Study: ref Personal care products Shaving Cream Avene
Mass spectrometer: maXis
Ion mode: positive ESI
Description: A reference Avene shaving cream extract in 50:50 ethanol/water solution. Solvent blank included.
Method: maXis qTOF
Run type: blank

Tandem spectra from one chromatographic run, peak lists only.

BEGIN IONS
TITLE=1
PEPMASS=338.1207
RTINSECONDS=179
336.279 100
285.167 87
293.125 79
270.979 75
205.083 71
212.205 71
294.277 69
280.984 67
294.226 54
323.108 52
181.079 48
264.185 44
334.708 37
232.911 33
258.029 10
END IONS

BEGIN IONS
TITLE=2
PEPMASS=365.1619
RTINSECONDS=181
346.325 100
363.218 93
173.112 91
303.143 80
193.188 76
149.017 72
299.193 54
320.909 54
362.788 37
363.165 37
END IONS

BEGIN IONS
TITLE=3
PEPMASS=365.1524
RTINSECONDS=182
101.137 100
303.150 78
260.012 71
298.977 64
341.235 61
344.129 59
342.180 47
300.879 44
363.205 29
246.931 14
END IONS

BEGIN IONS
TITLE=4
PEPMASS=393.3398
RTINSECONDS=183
149.022 100
290.888 85
141.017 76
321.208 69
129.052 67
329.170 67
355.247 51
END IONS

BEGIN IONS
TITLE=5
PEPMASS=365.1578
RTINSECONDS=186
332.895 100
201.145 92
321.187 88
238.229 84
193.081 80
341.195 80
331.255 76
362.243 76
220.995 74
363.182 74
308.115 71
347.328 69
344.864 65
277.086 57
279.156 57
283.125 47
323.687 47
247.131 43
326.862 37
330.800 22
345.799 22
END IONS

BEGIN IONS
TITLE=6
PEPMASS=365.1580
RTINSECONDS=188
225.970 100
324.163 85
317.228 83
319.276 83
307.149 62
363.144 58
283.138 48
309.731 38
341.235 31
340.762 21
END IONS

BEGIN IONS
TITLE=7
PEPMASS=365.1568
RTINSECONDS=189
329.973 100
234.776 89
342.250 87
123.125 82
363.216 80
349.177 76
129.018 74
318.888 74
363.171 72
305.290 67
307.271 61
363.266 61
339.221 59
317.370 41
317.200 37
302.181 20
END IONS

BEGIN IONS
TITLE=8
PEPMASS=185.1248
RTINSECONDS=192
97.967 100
170.053 96
79.115 81
114.968 78
127.091 68
143.997 63
181.119 61
146.972 59
114.951 56
90.026 46
172.208 37
END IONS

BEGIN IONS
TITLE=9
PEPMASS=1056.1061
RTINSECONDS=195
943.991 100
944.082 52
897.271 43
1031.066 35
926.043 35
761.806 34
1054.032 32
911.105 32
130.155 29
853.322 27
862.953 26
162.016 26
945.979 26
1013.501 25
945.006 24
150.973 23
764.014 23
978.786 21
537.121 19
772.720 19
534.805 18
724.037 18
END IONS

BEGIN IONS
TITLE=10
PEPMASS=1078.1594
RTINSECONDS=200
157.047 100
944.005 58
967.993 47
835.242 46
287.968 43
153.064 42
806.963 38
1044.591 38
629.040 36
775.702 36
263.797 33
818.006 33
944.999 33
996.086 33
981.101 32
953.984 29
1001.429 28
986.791 27
689.284 25
1018.591 25
1049.354 25
746.548 14
END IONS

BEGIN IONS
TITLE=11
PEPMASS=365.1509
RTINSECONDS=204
277.785 100
341.176 98
363.182 89
351.011 84
351.149 84
183.970 77
306.243 73
230.881 64
297.318 64
259.133 61
319.151 61
363.257 55
362.791 32
323.239 27
232.071 14
290.122 11
END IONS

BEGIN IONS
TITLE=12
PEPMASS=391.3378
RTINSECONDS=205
149.021 100
149.050 40
189.047 36
286.289 30
329.156 24
389.329 22
388.407 21
77.045 20
294.932 18
343.764 4
END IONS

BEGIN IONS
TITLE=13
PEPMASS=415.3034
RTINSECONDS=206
226.957 100
383.316 96
348.961 82
345.011 74
361.289 73
390.888 55
413.268 18
END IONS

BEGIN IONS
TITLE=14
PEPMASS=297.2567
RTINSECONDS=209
257.114 100
152.153 95
142.080 84
270.157 78
258.266 72
256.231 66
257.247 62
257.274 60
295.155 53
295.192 52
295.302 24
161.090 9
238.902 9
END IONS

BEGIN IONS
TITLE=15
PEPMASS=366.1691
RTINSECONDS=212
311.266 100
341.177 100
297.137 90
150.067 83
323.244 81
326.021 71
169.983 66
364.036 66
361.426 63
301.203 59
364.279 56
END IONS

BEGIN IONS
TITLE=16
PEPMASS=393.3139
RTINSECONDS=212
179.067 100
149.028 90
239.087 88
203.074 83
329.178 81
347.192 81
239.967 73
311.164 69
387.056 60
391.113 60
311.139 58
253.108 52
374.208 50
END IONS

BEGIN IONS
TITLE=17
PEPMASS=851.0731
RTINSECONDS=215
807.991 100
821.990 42
245.935 39
543.957 39
675.976 39
809.051 38
715.022 37
738.086 36
295.107 35
299.064 33
431.960 33
305.979 32
657.009 31
451.241 30
309.955 29
358.904 28
377.023 28
808.985 26
299.924 25
588.887 25
379.030 24
544.045 24
END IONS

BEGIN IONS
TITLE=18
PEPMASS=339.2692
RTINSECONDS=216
337.105 100
339.265 34
337.144 24
149.907 22
296.938 20
143.082 16
313.090 13
216.059 10
125.838 2
END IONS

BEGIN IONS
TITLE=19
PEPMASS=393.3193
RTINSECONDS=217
149.024 100
216.041 66
335.294 58
215.112 54
391.243 53
147.093 51
271.998 50
367.192 49
348.345 47
313.160 44
243.300 41
326.217 40
167.037 39
206.887 39
135.906 38
303.184 38
391.184 38
352.915 36
285.903 30
351.116 29
369.162 27
254.061 26
END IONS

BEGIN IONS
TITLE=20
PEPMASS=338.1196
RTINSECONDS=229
201.060 100
215.062 91
287.162 76
331.216 74
265.019 54
131.093 50
306.142 30
END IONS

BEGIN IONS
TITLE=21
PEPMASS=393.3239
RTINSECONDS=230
149.021 100
149.041 44
155.064 44
335.185 44
352.201 37
149.089 36
257.120 36
327.218 35
315.872 31
349.928 29
247.866 28
328.183 18
167.974 17
377.911 6
END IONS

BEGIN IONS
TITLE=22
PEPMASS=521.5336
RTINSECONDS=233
498.505 100
502.016 54
480.477 51
489.491 47
321.932 40
398.904 39
502.443 36
337.096 32
409.908 31
433.909 31
377.884 30
426.972 30
323.175 28
498.998 27
372.033 25
500.822 21
419.850 17
380.777 5
END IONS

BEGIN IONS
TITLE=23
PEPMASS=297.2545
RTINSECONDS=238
257.249 100
134.080 38
189.167 38
239.242 38
111.083 37
261.193 36
118.092 35
256.278 34
255.916 33
258.253 33
269.931 33
229.077 30
255.232 28
237.229 27
219.206 24
186.920 23
226.963 23
230.948 21
275.254 6
161.050 4
258.749 4
END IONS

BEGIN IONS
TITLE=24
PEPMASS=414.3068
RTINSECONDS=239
197.153 100
395.455 85
265.145 66
372.205 61
276.940 51
412.166 44
388.238 43
378.282 38
217.056 34
220.120 33
END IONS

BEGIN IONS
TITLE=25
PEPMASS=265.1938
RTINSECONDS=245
263.126 100
107.091 39
END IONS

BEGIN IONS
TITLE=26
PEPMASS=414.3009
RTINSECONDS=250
371.208 100
319.207 98
254.057 93
254.289 85
307.263 73
135.051 68
252.854 66
411.302 22
END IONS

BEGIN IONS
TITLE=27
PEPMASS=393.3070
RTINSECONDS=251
235.129 100
149.024 90
150.028 87
236.161 49
167.033 46
347.198 44
335.162 42
345.203 37
359.084 37
300.012 36
391.309 36
156.950 35
152.040 30
391.340 27
193.097 25
279.159 20
250.166 8
END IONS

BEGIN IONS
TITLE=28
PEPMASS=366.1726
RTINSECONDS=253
151.102 100
172.113 98
359.393 95
309.247 84
319.150 75
240.978 71
299.193 55
77.008 54
364.232 52
126.044 50
282.188 30
END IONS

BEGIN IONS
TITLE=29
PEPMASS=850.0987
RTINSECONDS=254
344.892 100
523.952 94
669.339 94
809.999 82
240.968 78
807.993 75
808.036 74
809.004 74
513.217 71
756.355 68
745.492 66
227.928 65
655.970 63
467.837 62
671.775 60
809.046 60
618.205 57
305.859 55
516.946 55
682.895 55
639.121 54
779.783 54
END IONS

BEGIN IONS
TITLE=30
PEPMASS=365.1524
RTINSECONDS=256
285.327 100
303.083 100
152.870 77
253.094 73
269.153 64
243.926 62
317.191 48
282.926 45
361.904 38
363.127 36
208.104 9
END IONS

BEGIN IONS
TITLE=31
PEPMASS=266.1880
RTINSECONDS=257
149.101 100
264.126 86
141.913 83
107.088 81
249.141 81
172.991 76
191.059 71
198.014 67
206.874 60
END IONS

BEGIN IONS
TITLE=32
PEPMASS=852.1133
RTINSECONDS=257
808.017 100
850.057 67
611.129 48
696.959 47
232.919 44
394.095 44
834.901 44
695.783 41
807.627 41
676.982 40
675.986 38
549.148 37
589.077 37
776.925 37
849.980 37
809.986 36
114.016 35
761.353 32
431.933 31
472.953 27
646.828 27
718.463 27
END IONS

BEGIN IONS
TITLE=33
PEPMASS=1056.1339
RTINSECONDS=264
943.992 100
581.800 44
955.875 36
566.284 33
864.342 32
945.993 32
877.696 30
909.380 29
989.159 29
313.177 28
441.335 28
945.003 28
968.796 27
982.315 24
835.827 24
997.585 24
980.420 23
982.670 23
648.782 22
770.911 22
899.534 22
1038.972 22
END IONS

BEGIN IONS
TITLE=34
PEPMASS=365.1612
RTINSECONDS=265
305.242 100
363.181 58
345.140 53
158.964 44
169.012 40
289.993 34
318.919 32
296.053 22
345.199 20
345.229 19
END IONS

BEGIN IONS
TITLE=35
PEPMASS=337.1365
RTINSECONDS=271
335.162 100
280.203 95
292.892 92
300.174 81
155.007 73
257.247 70
313.208 22
302.999 12
END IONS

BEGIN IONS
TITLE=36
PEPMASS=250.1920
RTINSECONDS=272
233.116 100
121.026 38
200.001 24
149.060 21
234.930 19
205.126 17
234.955 17
216.935 16
98.918 15
182.030 15
214.916 13
193.049 10
END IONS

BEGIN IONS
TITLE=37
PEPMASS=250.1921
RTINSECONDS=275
132.131 100
233.115 96
116.871 85
248.127 85
235.241 83
198.913 79
211.978 79
176.816 75
99.874 60
211.041 54
220.787 54
248.179 46
END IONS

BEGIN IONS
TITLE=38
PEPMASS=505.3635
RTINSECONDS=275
283.094 100
502.977 98
467.157 94
193.047 89
250.175 89
387.172 89
398.875 89
438.243 89
245.058 87
275.049 87
470.275 87
279.155 80
446.817 80
219.984 74
445.212 65
478.855 50
470.172 11
END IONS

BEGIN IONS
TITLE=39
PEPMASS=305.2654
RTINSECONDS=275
171.120 100
157.119 95
194.001 95
247.136 91
261.916 86
286.945 77
290.216 77
220.067 75
286.171 75
151.043 68
200.065 66
303.225 66
END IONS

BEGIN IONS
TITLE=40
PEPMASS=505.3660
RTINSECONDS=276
313.215 100
371.173 65
377.183 65
440.215 58
379.039 50
420.040 50
278.833 48
456.829 47
355.077 45
276.929 39
472.707 31
278.750 16
336.828 10
END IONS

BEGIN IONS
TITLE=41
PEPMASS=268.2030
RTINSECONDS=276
132.823 100
250.175 98
178.104 93
266.177 86
185.186 84
266.202 33
END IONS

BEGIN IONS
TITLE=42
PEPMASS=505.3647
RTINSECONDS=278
327.026 100
503.419 96
489.278 79
450.486 77
470.301 77
250.178 70
261.096 70
272.154 66
444.394 62
222.036 57
501.555 53
437.174 51
371.123 47
503.369 45
438.976 40
450.094 32
226.208 28
370.985 25
END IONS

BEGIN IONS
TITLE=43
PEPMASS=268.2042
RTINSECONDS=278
153.130 100
245.098 96
133.985 85
250.184 79
251.237 73
107.088 69
266.146 67
150.103 56
144.092 38
207.092 38
266.169 35
END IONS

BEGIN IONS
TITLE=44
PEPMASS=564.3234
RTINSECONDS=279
337.100 100
251.177 53
416.846 53
339.110 52
365.132 49
250.169 47
337.175 46
338.103 45
319.150 41
366.871 33
362.923 32
539.089 32
361.031 31
335.122 30
338.952 30
288.933 23
383.915 12
END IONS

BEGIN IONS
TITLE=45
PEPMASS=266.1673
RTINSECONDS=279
176.935 100
202.037 91
254.124 79
250.931 71
90.977 69
251.026 64
264.055 59
250.174 53
253.148 47
249.160 26
END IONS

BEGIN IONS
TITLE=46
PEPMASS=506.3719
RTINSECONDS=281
358.311 100
488.905 96
121.924 82
444.130 82
210.905 79
437.183 79
277.148 73
473.836 59
445.040 48
255.906 25
461.915 21
488.949 12
177.147 9
382.424 9
END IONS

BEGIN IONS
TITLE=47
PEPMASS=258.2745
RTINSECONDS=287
216.198 100
192.933 88
192.023 68
213.129 66
249.943 63
223.128 59
END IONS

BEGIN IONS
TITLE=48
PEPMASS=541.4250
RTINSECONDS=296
489.997 100
498.498 77
349.280 50
233.184 48
117.091 47
465.226 47
507.497 46
245.077 35
428.872 35
245.940 34
454.935 34
498.580 34
291.224 32
351.268 32
433.949 32
539.256 31
175.133 30
466.771 30
510.954 30
499.491 20
334.806 13
264.841 4
END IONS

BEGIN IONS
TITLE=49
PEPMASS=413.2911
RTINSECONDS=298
251.171 100
322.285 100
199.130 95
161.017 88
329.069 77
360.816 77
355.231 65
388.081 47
END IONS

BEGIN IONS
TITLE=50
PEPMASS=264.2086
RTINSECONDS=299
132.044 100
223.066 77
244.962 75
262.106 73
137.093 69
247.061 69
221.036 56
261.930 25
198.121 10
END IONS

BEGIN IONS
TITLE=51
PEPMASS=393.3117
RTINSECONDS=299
234.120 100
149.026 98
281.103 84
391.187 80
372.236 71
391.356 67
356.908 59
377.202 59
END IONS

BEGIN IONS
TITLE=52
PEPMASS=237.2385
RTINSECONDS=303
235.126 100
172.009 44
235.211 43
225.141 30
198.984 28
235.083 24
END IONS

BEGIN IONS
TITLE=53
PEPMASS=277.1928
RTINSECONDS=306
218.941 100
234.948 95
167.083 91
220.944 91
160.800 89
246.012 84
269.101 84
152.044 70
196.224 70
275.201 70
198.959 64
275.109 64
275.148 45
211.978 39
219.153 25
247.074 20
END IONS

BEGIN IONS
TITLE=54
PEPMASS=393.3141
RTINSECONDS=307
195.061 100
149.024 69
330.958 69
331.893 69
358.398 69
221.145 67
338.656 67
303.869 63
313.053 63
338.107 57
391.324 56
366.928 50
376.191 48
391.210 46
373.215 44
370.193 31
126.075 9
END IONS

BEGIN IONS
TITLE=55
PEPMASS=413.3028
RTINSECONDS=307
240.074 100
301.050 70
165.124 67
303.998 63
233.205 28
END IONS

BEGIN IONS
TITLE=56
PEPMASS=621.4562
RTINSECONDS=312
311.949 100
619.027 83
337.098 81
471.113 70
619.428 68
226.954 65
292.872 65
431.276 59
447.292 59
292.940 52
439.143 51
331.951 49
386.945 49
487.802 49
572.787 43
END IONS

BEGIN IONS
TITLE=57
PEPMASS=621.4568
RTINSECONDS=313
413.264 100
273.208 92
355.879 92
247.095 88
579.078 88
397.855 84
311.226 82
398.863 82
598.143 80
329.884 76
547.290 74
252.952 72
292.923 72
296.203 72
302.916 70
288.923 68
393.290 66
462.859 66
328.993 64
537.368 64
244.115 62
561.390 62
END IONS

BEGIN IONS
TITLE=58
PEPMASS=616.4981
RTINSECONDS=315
490.665 100
459.276 98
584.985 88
226.952 86
305.157 86
599.429 84
128.954 82
523.870 82
392.919 80
505.322 80
233.174 73
339.220 61
599.468 55
240.879 45
246.864 45
478.084 45
603.575 45
90.917 41
554.859 37
613.822 31
514.259 12
END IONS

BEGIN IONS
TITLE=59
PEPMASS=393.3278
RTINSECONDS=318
190.038 100
349.320 87
349.949 81
279.161 79
199.028 77
351.230 60
END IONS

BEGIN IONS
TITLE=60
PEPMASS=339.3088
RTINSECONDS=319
337.104 100
297.135 32
259.222 27
293.171 25
319.150 25
273.175 22
337.160 21
310.920 16
234.933 16
280.133 10
119.118 3
END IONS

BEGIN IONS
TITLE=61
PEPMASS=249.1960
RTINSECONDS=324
204.026 100
162.069 84
137.065 73
189.153 66
135.053 48
121.023 45
232.001 32
END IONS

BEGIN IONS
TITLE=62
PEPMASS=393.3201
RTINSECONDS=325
123.078 100
313.166 89
168.038 87
334.925 75
237.121 62
390.742 34
242.066 19
342.076 15
END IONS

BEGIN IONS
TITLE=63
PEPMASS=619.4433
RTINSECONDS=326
226.951 100
393.294 84
608.546 79
462.796 77
555.281 77
362.919 71
346.916 70
325.019 68
356.015 66
288.910 59
414.871 59
594.841 59
367.107 57
529.215 57
510.891 54
616.511 50
442.803 48
611.272 48
438.994 34
245.940 32
203.953 30
548.156 23
END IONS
